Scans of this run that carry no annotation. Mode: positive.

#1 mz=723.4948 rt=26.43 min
**Strong (over 40%)** 723.495
**Medium (10 to 40%)** 309.280
**Weak (up to 10%)** 283.264 310.283

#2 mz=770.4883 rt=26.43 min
**Strong (over 40%)** 736.503 737.005
**Medium (10 to 40%)** 737.506 738.008

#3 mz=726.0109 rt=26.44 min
**Strong (over 40%)** 723.496 723.997 724.499
**Medium (10 to 40%)** 309.280

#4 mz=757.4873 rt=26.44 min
**Strong (over 40%)** 723.496 723.998
**Medium (10 to 40%)** 309.280 724.499 725.001
**Weak (up to 10%)** 310.283 755.541

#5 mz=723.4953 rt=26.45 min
**Strong (over 40%)** 723.495
**Weak (up to 10%)** 283.266 309.280 310.284

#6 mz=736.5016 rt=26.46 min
**Strong (over 40%)** 736.503
**Weak (up to 10%)** 271.152 309.280 310.284

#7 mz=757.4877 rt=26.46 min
**Strong (over 40%)** 723.496 723.998
**Medium (10 to 40%)** 309.281 724.500 725.001
**Weak (up to 10%)** 725.505 755.543

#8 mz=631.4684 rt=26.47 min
**Strong (over 40%)** 631.468
**Medium (10 to 40%)** 233.077 629.444
**Weak (up to 10%)** 234.081 629.944

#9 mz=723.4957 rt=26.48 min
**Strong (over 40%)** 723.496
**Weak (up to 10%)** 283.265 309.281

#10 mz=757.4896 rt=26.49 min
**Strong (over 40%)** 723.496 723.998
**Medium (10 to 40%)** 724.500 725.002
**Weak (up to 10%)** 309.281 755.542

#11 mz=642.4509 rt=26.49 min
**Strong (over 40%)** 642.451
**Weak (up to 10%)** 641.432

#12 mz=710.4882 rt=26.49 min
**Strong (over 40%)** 710.489
**Weak (up to 10%)** 283.265 284.269 309.280 642.451 677.476 677.975 708.465 708.967

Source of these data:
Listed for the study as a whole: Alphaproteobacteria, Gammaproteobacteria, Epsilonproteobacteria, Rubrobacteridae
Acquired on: maXis
Study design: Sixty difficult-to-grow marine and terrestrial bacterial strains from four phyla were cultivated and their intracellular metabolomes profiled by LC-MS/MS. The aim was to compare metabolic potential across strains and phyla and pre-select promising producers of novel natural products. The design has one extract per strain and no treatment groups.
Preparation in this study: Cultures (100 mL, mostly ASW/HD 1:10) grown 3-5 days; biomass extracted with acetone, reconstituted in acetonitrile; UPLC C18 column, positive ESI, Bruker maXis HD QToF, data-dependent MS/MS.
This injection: material: bacterial cells; extract: acetone extract of biomass; method: C18 reversed phase, positive ESI, maXis QToF
Dataset: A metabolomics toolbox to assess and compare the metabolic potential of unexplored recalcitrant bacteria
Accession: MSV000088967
